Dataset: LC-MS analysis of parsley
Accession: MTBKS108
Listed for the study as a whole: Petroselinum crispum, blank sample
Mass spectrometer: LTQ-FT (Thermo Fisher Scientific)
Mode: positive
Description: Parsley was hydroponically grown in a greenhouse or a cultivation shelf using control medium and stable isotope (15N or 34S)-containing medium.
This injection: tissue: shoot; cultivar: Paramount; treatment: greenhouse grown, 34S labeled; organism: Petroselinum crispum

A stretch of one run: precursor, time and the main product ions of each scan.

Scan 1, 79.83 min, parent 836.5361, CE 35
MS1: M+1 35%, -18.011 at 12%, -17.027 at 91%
strong (>30%): 819.2961 591.2463 573.5801 313.3547 335.4018 541.3865 801.2057
medium (5-30%): 563.2502 575.6349 261.2643 783.2999 467.1543 801.8604 317.1048

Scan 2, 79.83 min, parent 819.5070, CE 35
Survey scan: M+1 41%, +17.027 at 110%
strong (>30%): 591.3163 801.6165
medium (5-30%): 573.5040 335.3192 313.3254 541.3949 563.3087 800.9613 261.1168 747.5240 783.6141 581.2194 765.2073 287.3384

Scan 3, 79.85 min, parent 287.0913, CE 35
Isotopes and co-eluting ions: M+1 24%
strong (>30%): 202.9490
weak (<5%): 201.0371 268.3090

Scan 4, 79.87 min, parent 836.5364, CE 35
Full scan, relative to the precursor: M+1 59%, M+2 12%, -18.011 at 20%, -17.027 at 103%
strong (>30%): 573.5466 591.3569 819.3383 801.4014 541.3584 335.2979 313.2784 563.3135
medium (5-30%): 818.5970 575.6266 539.4086 783.4650 261.1057 545.4287

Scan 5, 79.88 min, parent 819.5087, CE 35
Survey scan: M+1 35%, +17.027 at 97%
strong (>30%): 591.2775 801.4031 541.1915
medium (5-30%): 313.2685 573.4236 747.0716 783.4340 261.0861 563.4328 765.5272 592.2831 335.1810
weak (<5%): 545.2429 639.3683

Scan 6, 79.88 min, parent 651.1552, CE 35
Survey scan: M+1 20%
strong (>30%): 271.0471 519.1207
medium (5-30%): 433.0612 565.0727
weak (<5%): 475.1918

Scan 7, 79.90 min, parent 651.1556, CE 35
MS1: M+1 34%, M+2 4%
strong (>30%): 271.1109 519.1683
medium (5-30%): 433.0845
weak (<5%): 564.9636 475.1201

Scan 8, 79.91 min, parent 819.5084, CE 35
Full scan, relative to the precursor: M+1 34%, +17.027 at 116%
strong (>30%): 591.3921 801.4733 313.2376
medium (5-30%): 573.4518 747.4658 541.4763 783.3230 765.4848 335.2413 593.3271 563.3706
weak (<5%): 657.5358 451.4125 615.5496

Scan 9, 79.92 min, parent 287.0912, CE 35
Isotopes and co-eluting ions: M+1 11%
strong (>30%): 202.9924
weak (<5%): 201.9470

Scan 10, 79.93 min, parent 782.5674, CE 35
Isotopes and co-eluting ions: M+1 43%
strong (>30%): 502.5507 520.3967
medium (5-30%): 701.1176 355.7062 573.0629
weak (<5%): 693.7266 557.5255 564.7509 749.3233

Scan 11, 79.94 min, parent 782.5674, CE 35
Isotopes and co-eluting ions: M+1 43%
strong (>30%): 502.3735 520.3535
medium (5-30%): 503.4680 521.3559 381.3256 261.1336 455.5123
weak (<5%): 558.4556 446.4709 600.7193

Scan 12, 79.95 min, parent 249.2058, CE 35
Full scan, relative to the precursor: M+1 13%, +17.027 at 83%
strong (>30%): 173.0466
medium (5-30%): 115.0997 231.1445 116.8683 175.0054
weak (<5%): 100.9583

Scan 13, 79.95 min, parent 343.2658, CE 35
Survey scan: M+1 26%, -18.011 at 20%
strong (>30%): 325.1993
medium (5-30%): 314.3733
weak (<5%): 307.3363

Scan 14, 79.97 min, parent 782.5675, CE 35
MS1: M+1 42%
strong (>30%): 502.4006 520.4865
medium (5-30%): 313.1677 314.1704 305.1471 615.7892 436.4314 599.4238 689.2891 258.2068 532.6413
weak (<5%): 381.6645 544.4878 705.2758

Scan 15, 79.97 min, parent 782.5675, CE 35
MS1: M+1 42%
strong (>30%): 520.3011 502.3314
medium (5-30%): 521.3546 503.4991 765.4173 545.3568 310.2389 601.0815 607.2885 313.1600 223.1520 599.4590
weak (<5%): 298.0122 287.2450

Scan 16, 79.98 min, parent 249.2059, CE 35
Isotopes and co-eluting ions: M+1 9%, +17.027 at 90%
strong (>30%): 173.0330
medium (5-30%): 114.8848 231.0792 116.9872 174.9646
weak (<5%): 191.1085

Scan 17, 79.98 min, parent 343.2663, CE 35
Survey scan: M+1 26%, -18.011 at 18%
strong (>30%): 325.2934
medium (5-30%): 315.3872
weak (<5%): 307.2431

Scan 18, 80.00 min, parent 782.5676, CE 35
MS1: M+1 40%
strong (>30%): 502.4504 520.3494
medium (5-30%): 763.2947 599.6608 513.7250 594.4379 449.4456
weak (<5%): 722.8674 353.3642 522.2497 237.2030

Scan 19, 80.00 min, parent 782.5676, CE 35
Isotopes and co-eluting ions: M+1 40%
strong (>30%): 502.3730 520.3477 503.4935
medium (5-30%): 521.3588 600.4866 285.9826 597.1426
weak (<5%): 723.4941 553.4747 395.1863

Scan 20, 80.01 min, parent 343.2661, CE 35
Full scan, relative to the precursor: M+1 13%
strong (>30%): 325.2660
medium (5-30%): 314.3579 324.3752
weak (<5%): 307.3032

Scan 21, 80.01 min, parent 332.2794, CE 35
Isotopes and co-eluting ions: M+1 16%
strong (>30%): 314.3347 191.0061 297.3635 315.2473
medium (5-30%): 296.7471 287.2019 286.2867 270.7152 312.7879 101.9175 255.9070 227.1040 107.1355 268.9430

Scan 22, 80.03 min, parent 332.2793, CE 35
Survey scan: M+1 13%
strong (>30%): 297.1947 191.1970 314.3552 314.9904
medium (5-30%): 287.2330 256.3224 226.7630 106.1232 296.0487 199.1019 318.3271 122.1016 220.1578 284.7781

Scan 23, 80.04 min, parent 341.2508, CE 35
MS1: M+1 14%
strong (>30%): 323.2316
medium (5-30%): 148.9374
weak (<5%): 243.2072 247.2215 135.0176 305.3282

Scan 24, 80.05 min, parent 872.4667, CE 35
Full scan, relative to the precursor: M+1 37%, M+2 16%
strong (>30%): 657.3632 592.3126 502.4148 675.5873
medium (5-30%): 499.4179 583.6053 593.3257 639.4303 594.4996 854.1008 616.4166 371.0800 658.6089 678.6870

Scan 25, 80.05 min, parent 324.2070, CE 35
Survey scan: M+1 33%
strong (>30%): 268.1244

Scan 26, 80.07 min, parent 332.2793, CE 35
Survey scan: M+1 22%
strong (>30%): 313.3123 314.2390 297.0212 191.0319 315.0382
medium (5-30%): 304.0817 169.1511 271.9821 235.1056 208.9512 255.0035 207.1083 322.6523 252.9525

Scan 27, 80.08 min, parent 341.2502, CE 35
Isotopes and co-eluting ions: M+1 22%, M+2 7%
strong (>30%): 323.2791
medium (5-30%): 149.0890
weak (<5%): 247.2729 135.0074 243.0847 305.2158

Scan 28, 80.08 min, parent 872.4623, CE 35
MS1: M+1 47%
strong (>30%): 675.3815 592.2726 502.5996 499.3536 657.4083 639.3897
medium (5-30%): 500.4644 594.3354 593.1583 501.9272 819.3799 481.4164 634.1758 707.5275

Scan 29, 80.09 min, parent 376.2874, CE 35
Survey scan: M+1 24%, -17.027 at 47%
strong (>30%): 358.2895 313.1951 357.2708 161.9592 327.7303
medium (5-30%): 327.0879 316.9949 216.0184 177.1839 347.0656 332.1412 161.0929 206.9156 191.0499

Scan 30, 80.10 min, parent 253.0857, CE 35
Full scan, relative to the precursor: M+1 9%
strong (>30%): 151.0421
medium (5-30%): 238.1205 235.1822 197.0968 225.1983 129.0759 211.1282
weak (<5%): 169.0690 179.1895 207.1757

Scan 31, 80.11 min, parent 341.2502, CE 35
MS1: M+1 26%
strong (>30%): 323.2044
medium (5-30%): 149.0247 247.2519
weak (<5%): 135.0930 243.1065 217.0013

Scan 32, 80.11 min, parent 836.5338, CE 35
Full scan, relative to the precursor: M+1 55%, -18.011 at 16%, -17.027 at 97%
strong (>30%): 820.2852 592.4778 574.5021 313.2380 802.4355 314.3312 564.3607
medium (5-30%): 335.2637 591.1435 748.4603 540.0126 591.8431 573.3456 563.2863

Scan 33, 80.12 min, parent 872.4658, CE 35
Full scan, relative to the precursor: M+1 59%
strong (>30%): 592.3836 502.5248 675.4337 657.4804 499.3334 611.0406 616.2022
medium (5-30%): 594.2742 679.3747 827.9916 612.2747 274.1662 501.5733 443.2836

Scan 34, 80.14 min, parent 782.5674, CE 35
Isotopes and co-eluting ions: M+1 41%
strong (>30%): 504.3757 521.5512 502.5114 520.7490 503.3896 703.0092
medium (5-30%): 575.0952 600.8273 652.3686 522.4434 589.2166 365.0526 692.3331 651.1329

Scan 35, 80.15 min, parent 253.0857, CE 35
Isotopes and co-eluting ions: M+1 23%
strong (>30%): 151.0410
medium (5-30%): 238.0386 235.1898 129.0149 225.1242 197.1282
weak (<5%): 224.1487 183.1201 178.9454 217.1503 210.1481 103.0462

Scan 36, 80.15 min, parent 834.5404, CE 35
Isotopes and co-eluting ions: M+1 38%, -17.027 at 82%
strong (>30%): 591.3962 817.2474 335.2621 573.4675 539.3426 313.3529 799.4503
medium (5-30%): 561.2665 781.4637 681.4596 745.5214 742.5684
weak (<5%): 355.0618 317.2332

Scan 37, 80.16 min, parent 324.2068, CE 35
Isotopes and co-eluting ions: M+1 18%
strong (>30%): 268.1200
weak (<5%): 212.1168

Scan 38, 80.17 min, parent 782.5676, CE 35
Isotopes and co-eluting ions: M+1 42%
strong (>30%): 522.4211 502.4107 504.4855 503.4366 521.2741 766.4946 724.5422
medium (5-30%): 601.7666 520.5116 704.5712 721.4172 584.5327 630.3945 562.4208

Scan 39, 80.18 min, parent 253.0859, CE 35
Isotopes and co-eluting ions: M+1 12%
strong (>30%): 151.0569
medium (5-30%): 238.0923 235.1791 225.1662 129.0028 197.0741
weak (<5%): 151.9336 206.9444 179.0738 195.0695

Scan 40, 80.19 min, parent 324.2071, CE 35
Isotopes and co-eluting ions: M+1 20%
strong (>30%): 268.1682

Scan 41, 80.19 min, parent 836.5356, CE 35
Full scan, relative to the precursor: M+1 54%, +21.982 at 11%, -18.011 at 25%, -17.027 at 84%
strong (>30%): 820.2294 592.3908 574.4361 784.5294 802.4873 313.3509 591.3552 573.4229 314.2859
medium (5-30%): 563.5677 564.4682 542.4458 541.5908 766.5507

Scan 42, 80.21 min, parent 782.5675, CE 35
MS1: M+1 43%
strong (>30%): 521.4191 520.4025 503.4652 504.4838
medium (5-30%): 622.1208 451.0740 407.3431 643.4498 522.3192 560.9462 466.5258 604.1473 638.4669 766.9387

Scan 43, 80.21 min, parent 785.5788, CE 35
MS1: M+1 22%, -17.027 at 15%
strong (>30%): 503.3307 767.2356 644.3851 425.4632 521.3984 726.4693 626.3353 433.3085 387.3967
medium (5-30%): 504.3537 725.1744 523.4256 740.0822 448.9308

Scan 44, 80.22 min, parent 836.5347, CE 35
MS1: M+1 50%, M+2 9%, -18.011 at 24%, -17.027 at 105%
strong (>30%): 573.3813 591.5316 819.3928 313.2355 801.4872 335.2742
medium (5-30%): 541.3403 563.2809 818.6454 261.2889 590.8360 783.3519 539.3242 337.2540

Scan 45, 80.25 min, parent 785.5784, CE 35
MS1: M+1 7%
strong (>30%): 504.5082 644.6650 557.3906 505.4035 521.5021 431.5142 704.6725 503.4332 405.3373 766.9856 643.4326
medium (5-30%): 323.3422 236.7742 527.4096

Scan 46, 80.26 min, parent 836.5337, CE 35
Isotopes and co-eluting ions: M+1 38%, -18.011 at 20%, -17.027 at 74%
strong (>30%): 819.1937 573.4833 313.3891 591.2733 801.4551 335.3084 563.1937
medium (5-30%): 541.3621 575.4692 783.3963 765.2474 261.2461 527.4271
weak (<5%): 467.3235

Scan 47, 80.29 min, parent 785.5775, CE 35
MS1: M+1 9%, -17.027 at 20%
strong (>30%): 522.2205 623.4833 552.6885 293.3252 504.4728 687.5338 622.5609 503.4896 252.9579 411.0674 630.9549 523.3449 505.4265 247.2644

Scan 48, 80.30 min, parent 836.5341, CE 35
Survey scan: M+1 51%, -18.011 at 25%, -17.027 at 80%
strong (>30%): 573.4756 819.2726 313.3021 591.4625 541.3403 818.6617 801.4308
medium (5-30%): 563.1944 747.5403 575.5901 783.4969 765.3912 317.2978 489.3458

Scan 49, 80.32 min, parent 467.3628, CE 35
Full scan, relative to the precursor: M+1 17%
strong (>30%): 234.2049 449.6647 407.2949
medium (5-30%): 409.2904 351.2886 412.9781 350.1512 257.7277 452.1225 269.9423 285.0193 267.0685 255.1403 335.3559

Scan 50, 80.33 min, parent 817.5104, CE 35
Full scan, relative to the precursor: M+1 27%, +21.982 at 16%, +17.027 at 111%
strong (>30%): 591.4294 801.3242
medium (5-30%): 573.4564 541.3779 783.5364 335.3898 261.2053 563.2890 765.3393 593.2534 747.3881 575.4783 353.0702 467.1145

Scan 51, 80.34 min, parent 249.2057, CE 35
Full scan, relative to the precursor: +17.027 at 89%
strong (>30%): 173.0787 230.9918 193.1772
medium (5-30%): 116.9352 115.0206 191.0325 174.9621 221.1777 227.9639 123.0142 189.1182 205.9832 234.2295 135.1757

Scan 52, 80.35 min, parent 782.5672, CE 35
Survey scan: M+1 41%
strong (>30%): 502.4095 520.2685
medium (5-30%): 409.3369 407.3602 599.3863 305.3177 235.1998
weak (<5%): 334.2785 354.1349 365.0605 276.9150 379.2274 723.0121 564.2311

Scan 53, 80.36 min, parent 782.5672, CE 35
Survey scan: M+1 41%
strong (>30%): 502.4400 520.4033
medium (5-30%): 521.2023 600.6685
weak (<5%): 764.6020 599.5131

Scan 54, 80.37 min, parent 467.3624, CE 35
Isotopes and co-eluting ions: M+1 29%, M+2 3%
strong (>30%): 234.1470
medium (5-30%): 449.5277 364.2845 331.2230
weak (<5%): 373.6805 407.2898 450.6684

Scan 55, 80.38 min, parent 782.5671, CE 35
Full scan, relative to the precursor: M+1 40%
strong (>30%): 502.4364 520.3701
medium (5-30%): 321.2380 365.1303 311.1118 748.6920 452.4900 722.5384
weak (<5%): 705.5940

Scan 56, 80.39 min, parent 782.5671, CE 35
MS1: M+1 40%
strong (>30%): 520.3351 502.4792 521.5007
medium (5-30%): 503.4402 341.2554 600.0108 409.0339 320.8892
weak (<5%): 491.3453 443.6663 600.6989

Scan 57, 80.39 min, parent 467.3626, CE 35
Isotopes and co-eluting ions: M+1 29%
strong (>30%): 234.1897
medium (5-30%): 449.4590
weak (<5%): 270.2000

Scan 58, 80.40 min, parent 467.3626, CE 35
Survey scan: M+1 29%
strong (>30%): 235.2106 234.2191 450.4104
medium (5-30%): 423.3055 408.7677 405.0777 356.2538 451.3050 377.1366 236.0258 410.3232 321.0592 418.4456
weak (<5%): 327.7448

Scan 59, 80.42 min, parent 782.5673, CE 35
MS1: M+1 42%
strong (>30%): 502.5023 520.5443
medium (5-30%): 365.1517 442.2648 276.9431 764.1967 406.2014 670.7082 711.0780 509.2283 313.3206 599.6875
weak (<5%): 234.8799 729.1487

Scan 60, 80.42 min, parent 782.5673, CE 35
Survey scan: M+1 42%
strong (>30%): 520.4553 502.4733 503.4996 521.4923
medium (5-30%): 546.9661 322.2094 603.2678
weak (<5%): 310.3824 300.3465 412.8912 268.9840 316.3749 675.3147
